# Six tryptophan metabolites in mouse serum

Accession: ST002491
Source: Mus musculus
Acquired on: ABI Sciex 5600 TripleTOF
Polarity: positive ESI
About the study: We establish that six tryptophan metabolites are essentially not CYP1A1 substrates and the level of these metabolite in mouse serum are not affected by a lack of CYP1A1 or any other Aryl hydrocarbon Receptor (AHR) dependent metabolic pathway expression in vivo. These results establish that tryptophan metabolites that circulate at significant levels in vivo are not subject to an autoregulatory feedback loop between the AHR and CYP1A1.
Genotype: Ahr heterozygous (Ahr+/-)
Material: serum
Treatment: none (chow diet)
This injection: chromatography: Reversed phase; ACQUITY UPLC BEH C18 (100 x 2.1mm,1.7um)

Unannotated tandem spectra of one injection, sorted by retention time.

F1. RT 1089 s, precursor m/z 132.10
# mass | Abund
61.9316 | 20
62.9289 | 999
63.9287 | 83
90.9030 | 211
103.9565 | 292

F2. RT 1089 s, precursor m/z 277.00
# mass | Abund
57.0716 | 999
231.1067 | 804

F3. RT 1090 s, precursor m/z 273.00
# mass | Abund
95.0831 | 483
97.1019 | 489
105.0727 | 678
131.0928 | 568
157.1004 | 414
161.1346 | 629
186.1091 | 902
193.1629 | 919
228.1986 | 999
254.8597 | 528

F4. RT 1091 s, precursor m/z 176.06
# mass | Abund
57.9354 | 264
65.0384 | 140
91.0600 | 331
92.0576 | 999
93.9012 | 715
98.9656 | 345
105.0675 | 400
120.0856 | 675
134.1089 | 201
134.9324 | 202

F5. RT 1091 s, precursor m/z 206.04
# mass | Abund
56.9654 | 397
67.0575 | 66
81.0705 | 54
82.9811 | 348
95.0889 | 47
98.9729 | 122
112.9901 | 174
131.0009 | 999
185.1180 | 87
188.0940 | 59

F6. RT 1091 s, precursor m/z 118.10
# mass | Abund
58.0650 | 999
59.0727 | 369
59.9308 | 118
72.9371 | 47
76.9327 | 70
76.9363 | 27

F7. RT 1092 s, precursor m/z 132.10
# mass | Abund
62.9289 | 999
90.9037 | 291
103.9526 | 329

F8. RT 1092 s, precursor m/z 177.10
# mass | Abund
59.9299 | 166
65.0398 | 119
79.0505 | 251
94.8970 | 469
121.0319 | 124
131.0784 | 155
135.9270 | 999
148.9485 | 110
149.0252 | 417
159.0804 | 171

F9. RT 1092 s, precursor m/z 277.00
# mass | Abund
67.0562 | 303
81.0706 | 999
91.0536 | 362

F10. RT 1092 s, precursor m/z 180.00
# mass | Abund
67.0527 | 367
68.0580 | 277
77.0401 | 295
81.0709 | 858
94.0769 | 326
96.0885 | 440
108.0775 | 233
134.1056 | 519
136.1262 | 131
162.1353 | 999

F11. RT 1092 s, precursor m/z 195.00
# mass | Abund
65.0422 | 118
77.0360 | 339
91.0552 | 155
95.0475 | 999
121.0276 | 589
135.1111 | 156
149.0572 | 200
163.0747 | 257
167.0713 | 816
177.1592 | 178

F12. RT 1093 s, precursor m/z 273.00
# mass | Abund
135.1177 | 999

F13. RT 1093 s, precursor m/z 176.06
# mass | Abund
82.0744 | 402
92.0633 | 426
92.9048 | 999
93.8990 | 574
118.0737 | 643
120.0905 | 730
134.1004 | 515
148.1258 | 540
160.1070 | 375
161.1222 | 564

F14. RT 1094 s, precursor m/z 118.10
# mass | Abund
57.9368 | 28
58.0651 | 999
59.0727 | 350
59.9303 | 189
61.9282 | 151
71.9298 | 79
76.9320 | 200
99.9719 | 56

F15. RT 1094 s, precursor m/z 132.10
# mass | Abund
61.9254 | 67
62.9287 | 999
63.9314 | 113
90.9016 | 135
90.9292 | 27
103.9629 | 376

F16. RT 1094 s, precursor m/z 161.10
# mass | Abund
79.0509 | 296
91.0561 | 797
93.0675 | 260
105.0718 | 651
115.0577 | 321
118.0633 | 260
119.0834 | 498
133.0676 | 669
133.1031 | 999
146.0854 | 297

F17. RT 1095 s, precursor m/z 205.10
# mass | Abund
56.9647 | 270
57.0712 | 350
77.0378 | 134
79.0565 | 136
82.9817 | 221
98.9721 | 178
112.9915 | 244
123.0812 | 156
131.0011 | 999
149.0239 | 187

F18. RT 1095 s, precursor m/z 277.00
# mass | Abund
107.0897 | 999

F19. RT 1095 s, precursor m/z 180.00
# mass | Abund
57.0709 | 290
67.0566 | 315
80.0562 | 516
81.0679 | 346
82.0735 | 357
108.0875 | 999
162.1335 | 489

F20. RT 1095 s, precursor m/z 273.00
# mass | Abund
133.1010 | 361
135.1207 | 182
187.1018 | 642
255.0453 | 999

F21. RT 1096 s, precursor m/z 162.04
# mass | Abund
70.0665 | 201
73.0281 | 999
77.0372 | 25
91.0586 | 135
105.0707 | 87
116.0683 | 652
117.0539 | 61
132.0815 | 65
146.1008 | 137
147.1032 | 34

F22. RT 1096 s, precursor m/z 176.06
# mass | Abund
93.8976 | 999
130.0663 | 392
134.9266 | 200

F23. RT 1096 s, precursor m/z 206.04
# mass | Abund
56.9639 | 274
57.0694 | 159
67.0553 | 160
69.0731 | 72
81.0714 | 118
82.9802 | 391
95.0847 | 77
98.9768 | 182
112.9896 | 204
131.0016 | 999

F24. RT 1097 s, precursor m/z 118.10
# mass | Abund
55.0572 | 49
56.0461 | 87
57.9364 | 95
58.0653 | 999
59.0730 | 430
59.9284 | 170
61.9271 | 81
72.9386 | 92
76.9336 | 190

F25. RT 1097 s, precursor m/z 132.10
# mass | Abund
61.9247 | 50
62.9288 | 999
90.9022 | 146
103.9597 | 277

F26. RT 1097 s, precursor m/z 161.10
# mass | Abund
77.0382 | 614
79.0597 | 254
91.0560 | 832
105.0709 | 652
115.0520 | 205
119.0877 | 659
131.0821 | 328
133.0638 | 660
133.0989 | 440
146.0798 | 999

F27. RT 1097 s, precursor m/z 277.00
# mass | Abund
81.0732 | 999

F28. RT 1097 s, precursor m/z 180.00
# mass | Abund
67.0573 | 257
81.0674 | 282
82.0752 | 142
108.0856 | 489
162.1348 | 999

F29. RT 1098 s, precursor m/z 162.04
# mass | Abund
58.9397 | 38
70.0630 | 177
72.0426 | 127
73.0299 | 999
116.0732 | 462
146.0974 | 196

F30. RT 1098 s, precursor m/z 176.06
# mass | Abund
92.9031 | 999
93.8998 | 565
106.0717 | 267
120.0830 | 284
133.9279 | 450
